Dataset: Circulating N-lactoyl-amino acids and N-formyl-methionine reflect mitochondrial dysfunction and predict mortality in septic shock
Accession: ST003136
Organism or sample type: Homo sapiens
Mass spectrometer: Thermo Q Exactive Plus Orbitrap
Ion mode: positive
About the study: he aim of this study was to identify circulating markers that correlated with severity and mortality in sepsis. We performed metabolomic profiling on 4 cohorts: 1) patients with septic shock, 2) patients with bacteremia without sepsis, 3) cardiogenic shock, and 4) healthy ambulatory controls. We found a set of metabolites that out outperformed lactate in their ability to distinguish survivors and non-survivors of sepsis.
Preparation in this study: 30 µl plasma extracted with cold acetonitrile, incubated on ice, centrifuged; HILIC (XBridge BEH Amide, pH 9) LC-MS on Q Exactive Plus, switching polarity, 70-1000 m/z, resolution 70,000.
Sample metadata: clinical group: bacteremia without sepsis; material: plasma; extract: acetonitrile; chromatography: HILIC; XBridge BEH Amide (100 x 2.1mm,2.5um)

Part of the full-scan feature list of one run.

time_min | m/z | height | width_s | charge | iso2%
6.73 | 627.127 | 6.6e5 | 5 | - | -
6.73 | 328.081 | 5.9e5 | 6 | - | -
6.73 | 507.055 | 5.6e5 | 6 | - | -
6.73 | 82.759 | 4.8e5 | 6 | - | -
6.73 | 376.064 | 3.8e5 | 6 | - | -
6.73 | 369.001 | 2.8e5 | 13 | - | -
6.73 | 73.563 | 2.5e5 | 5 | - | -
6.73 | 77.799 | 2.4e5 | 5 | - | -
6.73 | 127.050 | 2.3e5 | 9 | - | -
6.73 | 73.524 | 2.3e5 | 6 | - | -
6.73 | 73.399 | 2.2e5 | 6 | - | -
6.73 | 73.451 | 2.1e5 | 5 | - | -
6.73 | 70.065 | 1.6e5 | 5 | - | -
6.73 | 175.071 | 1.5e5 | 7 | - | -
6.75 | 371.075 | 1.3e6 | 6 | - | -
6.75 | 175.031 | 9.6e5 | 6 | - | -
6.75 | 390.082 | 6.5e5 | 6 | - | -
6.75 | 683.064 | 6.0e5 | 8 | - | -
6.75 | 826.603 | 5.1e5 | 3 | - | -
6.75 | 77.800 | 4.6e5 | 6 | - | -
6.75 | 140.002 | 2.7e5 | 7 | - | -
6.75 | 498.562 | 2.7e5 | 5 | - | -
6.75 | 295.850 | 2.5e5 | 5 | - | -
6.75 | 290.383 | 2.5e5 | 10 | - | -
6.75 | 85.076 | 1.7e5 | 13 | - | -
6.77 | 307.114 | 4.2e5 | 9 | - | -
6.77 | 74.060 | 2.6e5 | 32 | - | -
6.77 | 70.065 | 1.3e5 | 8 | - | -
6.79 | 393.057 | 4.2e5 | 8 | - | -
6.79 | 204.142 | 7.5e4 | 8 | - | -
6.81 | 315.105 | 5.7e5 | 8 | - | -
6.81 | 351.159 | 5.5e5 | 7 | - | -
6.81 | 318.088 | 4.4e5 | 14 | - | -
6.81 | 315.267 | 2.3e5 | 11 | - | -
6.81 | 975.154 | 1.9e5 | 7 | - | -
6.81 | 85.040 | 1.7e5 | 476 | - | -
6.81 | 372.100 | 1.3e5 | 3 | - | -
6.81 | 192.050 | 9.8e4 | 9 | - | -
6.81 | 937.207 | 8.7e4 | 6 | - | -
6.81 | 266.160 | 7.9e4 | 7 | - | -
6.81 | 93.021 | 7.1e4 | 6 | - | -
6.83 | 315.095 | 9.9e5 | 16 | - | -
6.83 | 332.057 | 6.6e5 | 16 | - | -
6.83 | 315.055 | 5.0e5 | 9 | - | -
6.83 | 315.110 | 2.9e5 | 7 | - | -
6.83 | 351.013 | 1.4e5 | 13 | - | -
6.83 | 276.196 | 9.3e4 | 8 | - | -
6.83 | 732.730 | 8.3e4 | 8 | 2 | -
6.83 | 160.080 | 7.8e4 | 13 | - | -
6.83 | 268.102 | 7.4e4 | 8 | - | -
6.83 | 266.106 | 7.3e4 | 14 | - | -
6.84 | 114.066 | 3.3e5 | 6 | - | -
6.84 | 332.140 | 2.7e5 | 33 | 1 | -
6.84 | 667.100 | 2.5e5 | 9 | 1 | -
6.84 | 629.153 | 1.9e5 | 9 | - | -
6.84 | 419.177 | 1.6e5 | 12 | - | -
6.84 | 336.140 | 9.5e4 | 6 | - | -
6.84 | 229.118 | 9.3e4 | 13 | - | -
6.84 | 188.092 | 7.7e4 | 17 | - | -
6.84 | 731.730 | 6.9e4 | 7 | - | -
6.84 | 329.006 | 6.6e4 | 11 | - | -
6.84 | 361.140 | 6.5e4 | 5 | - | -
6.86 | 375.009 | 4.8e5 | 19 | - | -
6.86 | 451.203 | 2.1e5 | 7 | - | -
6.86 | 523.072 | 1.7e5 | 7 | - | -
6.86 | 145.097 | 1.1e5 | 5 | - | -
6.86 | 256.300 | 1.0e5 | 201 | - | -
6.86 | 689.082 | 1.0e5 | 13 | - | -
6.86 | 408.180 | 9.9e4 | 14 | - | -
6.86 | 450.994 | 9.8e4 | 13 | - | -
6.86 | 132.085 | 9.7e4 | 9 | - | -
6.86 | 243.134 | 9.4e4 | 17 | - | -
6.86 | 705.046 | 9.1e4 | 13 | - | -
6.86 | 997.136 | 8.3e4 | 9 | - | -
6.86 | 203.103 | 8.2e4 | 14 | - | -
6.86 | 145.061 | 6.8e4 | 8 | - | -
6.86 | 277.104 | 6.4e4 | 6 | - | -
6.86 | 651.134 | 6.1e4 | 12 | - | -
6.86 | 390.982 | 5.7e4 | 17 | - | -
6.88 | 323.181 | 1.5e6 | 6 | 1 | -
6.88 | 282.058 | 1.5e6 | 8 | 1 | 7
6.88 | 329.201 | 7.0e5 | 6 | 1 | -
6.88 | 337.062 | 6.3e5 | 28 | 1 | -
6.88 | 177.087 | 6.1e5 | 40 | - | -
6.88 | 114.091 | 5.4e5 | 106 | - | -
6.88 | 473.149 | 5.0e5 | 5 | - | -
6.88 | 215.016 | 2.6e5 | 13 | - | -
6.88 | 169.061 | 2.5e5 | 13 | - | -
6.88 | 451.167 | 2.5e5 | 5 | - | -
6.88 | 403.084 | 1.8e5 | 5 | - | -
6.88 | 171.076 | 1.7e5 | 38 | - | -
6.88 | 429.023 | 1.0e5 | 27 | - | -
6.88 | 337.049 | 9.8e4 | 14 | - | -
6.88 | 104.107 | 8.6e4 | 56 | - | -
6.88 | 545.054 | 7.4e4 | 7 | - | -
6.88 | 364.142 | 6.9e4 | 13 | - | -
6.88 | 239.106 | 5.9e4 | 28 | - | -
6.88 | 312.156 | 5.9e4 | 13 | - | -
6.88 | 161.038 | 5.5e4 | 8 | - | -
6.90 | 351.213 | 2.3e5 | 5 | - | -
6.90 | 375.188 | 1.1e5 | 5 | - | -
6.90 | 250.111 | 8.9e4 | 12 | - | -
6.90 | 318.130 | 7.1e4 | 27 | - | -
6.90 | 132.077 | 5.7e4 | 22 | - | -
6.92 | 110.071 | 1.2e6 | 9 | - | -
6.92 | 176.103 | 6.8e5 | 32 | - | -
6.92 | 342.189 | 2.7e5 | 6 | - | -
6.92 | 396.990 | 1.3e5 | 14 | - | -
6.92 | 522.203 | 1.2e5 | 8 | - | -
6.92 | 344.014 | 1.1e5 | 14 | - | -
6.92 | 121.069 | 9.5e4 | 16 | - | -
6.92 | 457.010 | 6.0e4 | 11 | - | -
6.92 | 472.974 | 6.0e4 | 8 | - | -
6.94 | 129.102 | 4.4e5 | 8 | 1 | -
6.94 | 359.043 | 2.3e5 | 30 | - | -
6.94 | 232.140 | 9.9e4 | 7 | - | -
6.94 | 365.105 | 9.5e4 | 24 | - | -
6.94 | 156.070 | 6.7e4 | 10 | - | -
6.96 | 211.069 | 8.1e4 | 7 | - | -
6.96 | 227.114 | 7.8e4 | 20 | - | -
6.96 | 277.140 | 7.6e4 | 11 | - | -
6.98 | 367.991 | 1.5e5 | 75 | - | -
6.98 | 527.159 | 1.5e5 | 10 | 1 | -
6.98 | 331.147 | 1.4e5 | 11 | - | -
6.98 | 300.167 | 1.4e5 | 10 | - | -
6.98 | 142.939 | 1.2e5 | 68 | - | -
6.98 | 430.162 | 1.1e5 | 41 | - | -
6.98 | 381.026 | 8.4e4 | 13 | - | -
6.98 | 158.081 | 8.3e4 | 43 | - | -
6.98 | 96.068 | 6.8e4 | 38 | - | -
6.98 | 194.103 | 6.3e4 | 75 | - | -
7.00 | 191.103 | 5.0e5 | 40 | - | -
7.00 | 332.193 | 2.5e5 | 6 | - | -
7.00 | 239.139 | 1.7e5 | 9 | - | -
7.00 | 164.921 | 1.3e5 | 65 | - | -
7.00 | 126.103 | 7.3e4 | 42 | - | -
7.00 | 386.165 | 7.1e4 | 7 | - | -
7.00 | 137.071 | 6.1e4 | 70 | - | -
7.02 | 156.071 | 7.5e4 | 33 | - | -
7.04 | 247.140 | 1.0e6 | 7 | 1 | 11
7.04 | 219.134 | 6.0e5 | 9 | 1 | -
7.04 | 171.090 | 1.5e5 | 38 | - | -
7.04 | 255.134 | 1.4e5 | 7 | - | -
7.04 | 284.172 | 5.9e4 | 12 | - | -
7.04 | 108.056 | 5.6e4 | 93 | - | -
7.06 | 291.155 | 5.0e5 | 7 | 1 | -
7.06 | 297.175 | 2.1e5 | 6 | - | -
7.06 | 571.069 | 1.4e5 | 11 | 1 | -
7.06 | 324.165 | 1.4e5 | 6 | - | -
7.06 | 157.074 | 1.3e5 | 36 | - | -
7.06 | 291.130 | 1.2e5 | 6 | - | -
7.06 | 314.182 | 1.1e5 | 6 | - | -
7.06 | 84.081 | 9.4e4 | 22 | - | -
7.06 | 577.086 | 7.7e4 | 10 | - | -
7.06 | 318.177 | 7.3e4 | 9 | - | -
7.09 | 278.987 | 1.1e6 | 16 | 1 | 11
7.09 | 84.044 | 5.6e5 | 73 | - | -
7.09 | 284.995 | 4.9e5 | 19 | 1 | 7
7.09 | 114.066 | 3.8e5 | 68 | - | -
7.09 | 306.977 | 1.6e5 | 20 | - | -
7.09 | 593.051 | 1.2e5 | 10 | 1 | -
7.09 | 109.076 | 7.8e4 | 51 | - | -
7.09 | 209.059 | 7.3e4 | 16 | - | -
7.09 | 277.029 | 6.7e4 | 21 | - | -
7.11 | 255.047 | 1.9e5 | 21 | - | -
7.11 | 359.124 | 1.9e5 | 63 | 1 | -
7.11 | 172.097 | 9.9e4 | 81 | - | -
7.11 | 242.030 | 7.8e4 | 16 | - | -
7.11 | 300.969 | 6.6e4 | 17 | - | -
7.11 | 386.124 | 6.1e4 | 64 | - | -
7.11 | 615.033 | 5.7e4 | 14 | - | -
7.13 | 177.999 | 1.2e5 | 10 | - | -
7.13 | 122.027 | 1.0e5 | 16 | - | -
7.13 | 322.077 | 9.0e4 | 6 | - | -
7.13 | 241.021 | 6.4e4 | 14 | - | -
7.13 | 241.018 | 6.0e4 | 14 | - | -
7.15 | 196.010 | 9.1e5 | 14 | 1 | 7
7.15 | 193.010 | 4.9e5 | 14 | 1 | 10
7.15 | 90.055 | 2.3e5 | 48 | - | -
7.15 | 120.011 | 2.0e5 | 17 | - | -
7.15 | 226.116 | 1.9e5 | 14 | - | -
7.15 | 136.076 | 1.0e5 | 31 | - | -
7.15 | 150.058 | 9.8e4 | 25 | - | -
7.15 | 151.984 | 8.9e4 | 16 | - | -
7.15 | 112.051 | 6.9e4 | 78 | - | -
7.15 | 289.071 | 5.7e4 | 65 | - | -
7.15 | 146.027 | 5.6e4 | 25 | - | -
7.17 | 204.134 | 8.9e5 | 11 | 1 | -
7.17 | 233.150 | 8.4e5 | 7 | 1 | -
7.17 | 182.081 | 2.9e5 | 20 | 1 | -
7.17 | 257.074 | 1.2e5 | 32 | - | -
7.17 | 281.049 | 6.8e4 | 36 | - | -
7.17 | 134.027 | 6.3e4 | 21 | - | -
7.19 | 225.123 | 1.3e6 | 7 | 1 | -
7.19 | 192.033 | 1.3e5 | 21 | - | -
7.19 | 224.113 | 9.5e4 | 10 | - | -
7.19 | 735.714 | 7.4e4 | 14 | 2 | -
7.21 | 724.723 | 1.3e6 | 14 | 2 | -
7.21 | 302.135 | 9.4e5 | 13 | 1 | -
7.21 | 120.066 | 7.4e5 | 20 | - | -
